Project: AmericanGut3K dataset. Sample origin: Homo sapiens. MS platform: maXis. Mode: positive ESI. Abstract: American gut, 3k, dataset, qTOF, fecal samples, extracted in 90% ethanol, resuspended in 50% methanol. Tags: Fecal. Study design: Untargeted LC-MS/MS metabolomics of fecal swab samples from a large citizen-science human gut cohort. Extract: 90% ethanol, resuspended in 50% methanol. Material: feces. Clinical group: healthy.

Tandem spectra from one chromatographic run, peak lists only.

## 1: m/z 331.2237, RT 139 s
Strong (> 25 %): 186.1479,187.1501,329.2122,331.2276
Weak (≤ 25 %): 84.0469,85.0886,86.0954,112.0744,116.0722,126.0945,143.1209,163.0512,166.1274,168.1384,169.1401,175.0938,178.0873,185.1685,190.0760,197.1096,201.1256,214.1622,215.1371,216.1146,221.1279,231.1721,256.1244,260.1008,270.9421,275.1046,285.1023,287.0065,289.1522,311.1116,329.1282,329.1757

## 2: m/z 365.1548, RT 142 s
Strong (> 25 %): 363.1622,365.1567
Weak (≤ 25 %): 277.0917,305.1550,306.1633

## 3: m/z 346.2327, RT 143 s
Strong (> 25 %): 89.0597,133.0852,327.2003,328.2035
Weak (≤ 25 %): 90.0638,134.0900,177.1113,178.1151,183.0783,221.1359,239.1492,283.1742,329.2062,344.2296

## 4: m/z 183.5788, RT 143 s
Strong (> 25 %): 161.0652
Weak (≤ 25 %): 113.0368,116.9872,119.0026,124.9919,126.0421,131.9732,132.0578,139.0517,141.9576,145.0171,148.0563,159.9658,160.8788,160.9547,162.0630,163.0308,174.0774,181.0359

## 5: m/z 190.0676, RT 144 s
Strong (> 25 %): 190.0672
Weak (≤ 25 %): 84.0864,126.0455,130.0737,137.0116,139.0535,139.0924,144.0693,145.0145,146.0399,148.0583,149.0533,151.0268,152.0586,157.1046,161.0639,161.1717,167.9748,168.0564,168.0941,170.1236,181.0415

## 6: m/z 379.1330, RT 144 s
Strong (> 25 %): 377.1432,379.1317
Weak (≤ 25 %): 84.0829,86.0968,93.0695,128.0428,128.0718,145.0168,149.0733,151.0750,158.0975,166.1212,175.0592,207.0522,214.1135,221.0688,233.0666,234.1190,235.0770,238.1128,246.9894,261.1049,261.1320,275.1242,277.0937,291.1067,295.1100,297.0362,319.1378,320.1382,323.1472,357.0868,360.1229,374.1765,377.0511,377.0985

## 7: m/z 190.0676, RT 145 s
Strong (> 25 %): 161.0630,190.0663
Weak (≤ 25 %): 113.0384,116.0352,124.0852,126.0425,139.0526,143.0332,144.9596,145.0195,148.0543,149.9646,152.0532,163.0223,167.1027,168.0553,180.1003

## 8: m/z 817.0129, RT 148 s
Strong (> 25 %): 419.0030,420.9997
Weak (≤ 25 %): 163.0161,219.0195,221.0200,226.9952,238.9816,240.9795,318.9885,320.0130,415.9985,416.9927,417.4930,417.9924,418.4878,418.9291,420.0064,422.0042,422.9971,423.9966,425.0012,616.0126,616.4946

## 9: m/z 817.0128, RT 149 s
Strong (> 25 %): 419.0031,421.0016,422.9969
Weak (≤ 25 %): 121.0079,158.9957,203.0079,221.0190,223.1134,225.0278,236.9757,238.9995,240.9838,242.9744,270.9315,292.1455,322.6521,329.2333,378.0782,415.9924,416.9890,417.9849,419.0695,419.4897,419.9678,420.0093,421.6873,421.9105,422.0074,423.9916,493.6786,496.9698,574.8223,575.1375,617.4954,618.9924,629.0826

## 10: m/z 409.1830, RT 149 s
Strong (> 25 %): 407.1874,409.1846
Weak (≤ 25 %): 231.0755,319.1429,363.1587,391.2033,407.0921

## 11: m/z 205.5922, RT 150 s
Strong (> 25 %): 161.0640,163.0282,183.0775
Weak (≤ 25 %): 91.0233,126.0449,127.0061,139.0513,145.0184,148.0564,159.0366,161.0138,162.0662,165.0205,174.0707,181.0379,184.0798,184.9698,189.0411,191.0149,196.0835

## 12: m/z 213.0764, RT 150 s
Strong (> 25 %): 179.0027,213.0773
Weak (≤ 25 %): 84.0821,89.0467,107.0938,133.0134,134.0272,134.9739,142.9822,147.0387,149.0584,152.0705,160.0467,160.9702,166.0268,166.0854,174.0697,176.9832,180.0004,181.0612,182.0585,183.0765,183.1568,191.0665,192.0623,192.1077,193.0599,195.1279,203.0118,203.0563,204.0087,205.0074,210.0473

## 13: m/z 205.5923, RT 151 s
Strong (> 25 %): 161.0647,183.0773
Weak (≤ 25 %): 89.0612,93.8796,124.9904,126.0449,139.0481,145.0179,148.0599,149.0825,156.0091,163.0269,174.0704,181.0366,183.0292,184.0816,185.0809,187.0257,189.0431,195.0637

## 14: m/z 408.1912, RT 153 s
Strong (> 25 %): 349.1823,408.1917
Weak (≤ 25 %): 350.1869,351.1857

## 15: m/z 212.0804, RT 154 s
Strong (> 25 %): 212.0803
Weak (≤ 25 %): 89.0031,96.9941,117.0410,120.1352,124.0834,126.0469,129.1077,133.1054,137.1147,139.0526,147.1173,148.0438,148.1260,151.0266,151.0796,151.1098,152.0579,155.0768,156.0104,161.0658,162.0546,163.0249,164.0179,165.0905,168.0514,174.0719,175.1132,176.1183,183.0783,189.0520,193.1208,194.0909,194.1270,203.0629,207.0492

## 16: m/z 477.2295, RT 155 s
Strong (> 25 %): 477.2287
Weak (≤ 25 %): 89.0594,120.0795,131.0713,163.0333,191.1212,207.0382,216.1297,232.8783,239.0672,249.0980,263.1049,265.1279,267.1053,289.1667,328.1591,345.1016,347.1606,347.9740,361.1911,373.0888,384.1880,398.7358,411.1541,418.1390,432.7805,434.2031,437.0714,438.2110,440.6758,456.1464,459.1808,459.2445,459.5300,474.7373,475.1847

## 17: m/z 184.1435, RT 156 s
Strong (> 25 %): 184.1437
Weak (≤ 25 %): 97.9642,107.0756,114.1270,114.9633,115.1286,131.9725,133.0729,135.9448,140.1045,141.0894,141.9599,143.9738,145.1763,149.9836,153.0844,155.9758,156.1012,156.1423,159.9676,160.9651,167.1020,177.9800,179.9549

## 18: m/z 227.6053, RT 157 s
Strong (> 25 %): 161.0641,183.0774,205.0914,207.0519
Weak (≤ 25 %): 119.0008,126.0441,139.0507,145.0169,148.0548,152.0575,162.0656,163.0265,174.0728,180.1040,181.0383,189.0439,196.0865,208.0894,209.0990,225.0607

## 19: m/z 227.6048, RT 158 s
Strong (> 25 %): 161.0646,183.0786,205.0908,207.0541
Weak (≤ 25 %): 126.0451,139.0529,145.0178,163.0277,174.0697,180.1004,181.0376,182.0735,189.0441,196.0852,205.0358,206.0885,208.0609,225.0644

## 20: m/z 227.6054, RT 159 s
Strong (> 25 %): 145.0171,161.0640,163.0282,180.1018,183.0781,205.0908,207.0528
Weak (≤ 25 %): 100.9910,110.0578,119.0028,126.0480,134.0973,139.0515,143.0013,148.0542,152.0604,152.1043,162.0620,162.0920,167.0933,181.0351,181.1022,181.9506,183.0367,187.0241,189.0408,196.0846,198.1131,205.1320,225.0644,226.0709

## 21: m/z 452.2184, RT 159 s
Strong (> 25 %): 393.2098,452.2176
Weak (≤ 25 %): 394.2140

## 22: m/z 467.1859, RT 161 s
Strong (> 25 %): 465.1924,467.1852
Weak (≤ 25 %): 130.0872,150.0540,196.0921,214.1494,349.1798,350.1973,407.1895,408.1866,435.2256,449.1430,464.1858

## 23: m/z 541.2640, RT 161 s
Strong (> 25 %): 84.0821,167.0858,244.0983,346.2436,374.1812,423.2172,437.2366,439.7910,461.3027,462.3060,466.3059,521.1917,523.2715,539.1774,539.2239,539.2697
Weak (≤ 25 %): 183.1138,184.0844,188.0360,188.0784,208.0881,225.0618,226.1438,263.1163,278.1551,308.1549,311.1761,335.1749,341.2483,360.2145,417.1588,426.2106,477.2548,496.1296,538.2189,538.2888

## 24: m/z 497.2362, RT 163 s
Strong (> 25 %): 495.2402,497.2353
Weak (≤ 25 %): 89.0593,133.0833,155.0715,177.1111,207.0626,233.0702,241.1236,249.1242,265.1078,380.1949,393.2135,451.2208,478.1543

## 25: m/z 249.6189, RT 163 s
Strong (> 25 %): 161.0652,183.0771,205.0901,207.0538,227.1030
Weak (≤ 25 %): 116.0729,126.0432,139.0511,145.0155,147.0486,163.0268,174.0715,181.0368,189.0442,196.0844,225.0617,233.0691

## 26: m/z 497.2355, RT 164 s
Strong (> 25 %): 495.2420,497.2367
Weak (≤ 25 %): 249.1141,251.0801,437.2285,453.2037,495.1475

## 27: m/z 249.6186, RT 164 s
Strong (> 25 %): 161.0656,163.0276,183.0776,205.0922,207.0543,227.1041,233.0694
Weak (≤ 25 %): 89.0602,139.0511,145.0162,148.0578,174.0716,181.0368,189.0426,196.0859,206.0894,209.0601,225.0676

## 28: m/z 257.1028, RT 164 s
Strong (> 25 %): 147.0375,182.0575,257.1052
Weak (≤ 25 %): 89.0591,132.0288,138.0319,142.9523,146.0373,152.0672,160.0235,160.0444,160.9898,161.0471,161.9927,173.9962,178.9976,198.0758,204.0702,205.0096,205.0770,207.0188,222.0036,223.0255,227.0859,235.0903,235.1846,240.1960,248.0331,249.0403,250.0555

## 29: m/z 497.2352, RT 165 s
Strong (> 25 %): 495.2411,497.2383
Weak (≤ 25 %): 437.2351,438.2390

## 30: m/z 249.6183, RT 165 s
Strong (> 25 %): 161.0649,163.0260,205.0906,207.0532,227.1051,233.0701
Weak (≤ 25 %): 89.0609,93.0694,126.0426,139.0514,145.0158,148.0647,174.0737,181.0370,183.0770,189.0438,196.0854,206.0963,218.0968,225.0652,228.1085,239.1495
